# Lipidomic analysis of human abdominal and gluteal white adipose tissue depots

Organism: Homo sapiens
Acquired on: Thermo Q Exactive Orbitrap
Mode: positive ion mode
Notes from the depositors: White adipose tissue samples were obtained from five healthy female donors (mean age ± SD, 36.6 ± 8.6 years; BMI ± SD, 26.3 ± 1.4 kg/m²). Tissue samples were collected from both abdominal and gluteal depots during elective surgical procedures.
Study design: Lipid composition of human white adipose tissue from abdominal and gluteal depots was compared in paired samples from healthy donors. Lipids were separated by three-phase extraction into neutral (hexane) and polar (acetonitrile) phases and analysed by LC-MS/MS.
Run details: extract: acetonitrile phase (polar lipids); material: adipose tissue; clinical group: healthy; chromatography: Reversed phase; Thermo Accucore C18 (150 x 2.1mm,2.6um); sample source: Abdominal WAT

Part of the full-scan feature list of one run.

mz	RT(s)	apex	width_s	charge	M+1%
288.2539	131	6.1e5	13	-	-
291.2535	131	5.5e5	13	-	-
305.2692	131	3.9e5	13	-	-
308.2801	131	3.7e5	13	-	-
722.5066	131	3.7e5	11	1	44
762.4552	131	3.3e5	11	-	-
322.2958	131	2.3e5	16	-	-
767.4108	131	2.0e5	11	-	-
396.2753	131	1.2e5	11	-	-
439.1512	131	1.0e5	27	-	-
568.3414	131	9.6e4	13	-	-
332.2955	131	8.4e4	11	-	-
513.0955	131	7.0e4	13	-	-
367.2101	131	6.6e4	16	-	-
372.1668	131	6.2e4	19	-	-
507.1387	131	4.8e4	16	-	-
498.8430	131	4.1e4	13	-	-
679.3369	133	3.3e5	11	-	-
494.3255	133	2.9e5	13	1	27
542.4278	133	7.9e4	29	-	-
624.4426	133	6.2e4	53	-	-
293.1747	133	5.0e4	22	-	-
379.9174	133	4.7e4	30	-	-
252.2174	133	3.7e4	24	-	-
325.3219	136	4.9e5	11	-	-
526.2941	136	1.1e5	11	-	-
498.4012	136	9.6e4	32	-	-
292.2852	136	8.7e4	11	-	-
579.9297	136	4.8e4	24	-	-
627.5403	136	4.5e4	35	-	-
314.1474	136	3.7e4	13	-	-
852.5701	139	2.3e5	11	-	-
441.3323	139	1.8e5	22	-	-
551.3976	139	1.5e5	13	-	-
454.3750	139	1.3e5	22	-	-
613.5610	139	4.2e4	35	-	-
448.2915	142	6.1e5	11	-	-
808.5429	142	3.6e5	11	-	-
507.3702	142	2.3e5	16	-	-
820.6006	142	2.0e5	21	-	-
419.3173	142	1.8e5	11	-	-
298.2746	142	9.2e4	24	-	-
646.4547	142	5.4e4	32	2	77
776.5742	144	4.0e5	11	1	35
764.5167	144	3.8e5	11	-	-
410.3485	144	2.0e5	11	-	-
536.3907	144	1.4e5	56	-	-
372.3480	144	1.4e5	24	-	-
262.8884	144	1.3e5	307	-	-
325.2742	144	1.3e5	35	-	-
624.9446	144	5.9e4	16	-	-
730.5231	144	4.5e4	51	-	-
732.5482	147	6.0e5	11	1	36
762.4547	147	3.3e5	11	-	-
287.2222	147	2.4e5	13	-	-
308.2952	147	1.6e5	13	-	-
332.2800	147	1.4e5	16	-	-
348.2881	147	1.4e5	13	-	-
686.4967	147	5.8e4	83	-	-
315.2535	147	4.1e4	40	-	-
720.4906	150	3.1e5	11	-	-
463.3438	150	2.1e5	8	2	46
602.4282	150	1.1e5	56	2	65
580.4169	150	1.0e5	62	2	68
282.2798	150	1.0e5	11	-	-
542.3227	150	9.2e4	21	-	-
864.6270	150	8.3e4	19	-	-
323.2221	150	4.7e4	19	-	-
327.2172	150	4.3e4	16	-	-
412.3793	152	5.6e5	11	-	-
676.4645	152	1.8e5	11	-	-
486.3798	152	1.5e5	16	-	-
558.4023	152	1.4e5	72	2	47
293.2480	152	9.9e4	16	-	-
397.2957	155	3.0e5	11	-	-
442.3535	155	1.6e5	13	-	-
339.2898	155	1.4e5	94	-	-
271.1545	155	7.3e4	88	-	-
420.8248	155	4.7e4	48	-	-
396.3680	155	4.6e4	21	-	-
340.3579	155	4.6e4	48	-	-
735.4204	158	6.2e5	11	-	-
776.5743	158	4.6e5	11	-	-
482.3253	158	4.5e5	13	-	-
336.3113	158	3.0e5	21	-	-
319.2849	158	3.0e5	19	1	23
758.4960	158	2.6e5	11	-	-
438.3224	158	2.4e5	11	-	-
283.2636	158	2.3e5	78	-	-
514.3771	158	1.8e5	46	2	59
536.8924	158	7.0e4	70	-	-
512.3985	158	6.9e4	29	-	-
732.5483	160	6.1e5	11	-	-
334.3111	160	4.4e5	11	-	-
375.2512	160	2.8e5	13	-	-
374.3036	160	2.7e5	8	-	-
316.2852	160	2.3e5	16	-	-
384.3113	160	2.3e5	16	-	-
492.3649	160	1.6e5	35	2	55
285.2429	160	8.4e4	126	-	-
261.1120	160	3.7e4	21	-	-
376.2671	163	2.2e5	11	-	-
613.4264	163	2.0e5	19	1	41
331.2247	163	1.7e5	11	-	-
423.1998	163	1.3e5	128	-	-
560.4171	163	9.6e4	16	-	-
297.2066	163	7.5e4	19	-	-
320.3163	163	6.2e4	13	-	-
379.8566	163	5.8e4	115	-	-
453.1670	163	4.7e4	21	-	-
343.3324	166	5.1e5	11	-	-
448.3388	166	2.7e5	16	2	58
470.3514	166	2.3e5	16	2	55
311.2949	166	1.8e5	13	-	-
430.8544	166	8.2e4	120	-	-
645.4985	168	4.8e5	11	-	-
443.4215	168	2.8e5	13	-	-
356.3528	168	2.6e5	11	-	-
253.1802	168	2.5e5	21	-	-
342.3735	168	1.6e5	13	-	-
371.3637	168	1.4e5	11	-	-
878.6422	168	1.3e5	21	-	-
544.3858	168	9.1e4	21	-	-
337.2359	168	8.2e4	62	-	-
441.8879	168	7.4e4	115	-	-
431.8584	168	4.6e4	40	-	-
272.2224	168	4.4e4	21	-	-
299.1857	168	4.4e4	43	-	-
418.4050	171	5.0e5	8	-	-
286.3108	171	2.5e5	11	-	-
834.6157	171	2.5e5	16	1	47
426.3245	171	2.5e5	16	2	48
546.3564	171	2.2e5	13	1	30
628.4987	171	1.0e5	19	-	-
270.3159	171	8.0e4	35	-	-
825.7745	171	6.0e4	86	-	-
350.3061	171	5.9e4	19	-	-
724.6096	171	4.8e4	51	-	-
790.5895	174	5.3e5	13	1	49
663.3987	174	4.4e5	8	-	-
540.4477	174	3.8e5	13	1	31
576.3785	174	3.4e5	8	-	-
532.3524	174	3.0e5	11	-	-
497.4248	174	1.3e5	16	-	-
472.3642	174	1.1e5	21	-	-
453.3986	174	9.6e4	11	-	-
726.6249	174	6.8e4	104	-	-
610.5416	174	5.8e4	94	-	-
369.2640	174	4.7e4	29	-	-
400.3427	176	5.9e5	11	-	-
408.2305	176	4.1e5	13	-	-
804.5016	176	3.5e5	13	-	-
407.3371	176	2.9e5	11	-	-
429.3194	176	2.3e5	11	-	-
384.3476	176	1.4e5	16	-	-
504.3073	176	1.3e5	16	-	-
823.7596	176	7.7e4	126	-	-
582.4030	176	7.3e4	43	-	-
307.8574	176	5.9e4	64	-	-
572.4882	176	5.4e4	43	-	-
689.9949	176	5.2e4	19	-	-
356.3162	176	5.1e4	11	-	-
356.2895	176	4.7e4	37	-	-
409.3720	176	4.5e4	13	-	-
372.3478	179	2.4e5	11	-	-
439.4265	179	2.1e5	11	-	-
305.9126	179	1.3e5	288	-	-
256.2638	179	1.1e5	38	-	-
489.3990	179	8.5e4	123	-	-
252.1891	179	7.4e4	112	-	-
432.3329	179	6.3e4	118	-	-
544.4223	179	6.1e4	118	-	-
257.1374	179	5.7e4	120	-	-
482.8562	179	5.4e4	88	-	-
447.3485	179	5.4e4	21	-	-
399.3587	182	3.7e5	11	-	-
346.3320	182	1.7e5	11	-	-
342.3371	182	1.1e5	22	-	-
492.8853	182	9.0e4	120	-	-
866.7803	182	4.7e4	45	-	-
426.3582	184	5.1e5	11	1	33
428.3747	184	1.9e5	11	-	-
451.2312	184	1.3e5	144	-	-
430.3178	184	1.2e5	13	-	-
402.2855	184	9.4e4	13	-	-
452.3379	184	5.2e4	32	-	-
356.9101	187	1.7e5	456	-	-
583.8801	187	9.2e4	67	-	-
358.8545	187	7.3e4	104	-	-
427.2459	187	7.3e4	19	-	-
498.9020	187	7.3e4	48	-	-
379.9171	187	6.2e4	43	-	-
368.2202	187	6.1e4	27	-	-
391.8299	187	6.0e4	91	-	-
360.3629	190	3.2e5	11	-	-
311.2563	190	2.2e5	59	-	-
581.4001	190	1.3e5	54	-	-
297.2792	190	1.0e5	16	-	-
420.8857	190	9.4e4	72	-	-
290.8670	190	9.4e4	131	-	-
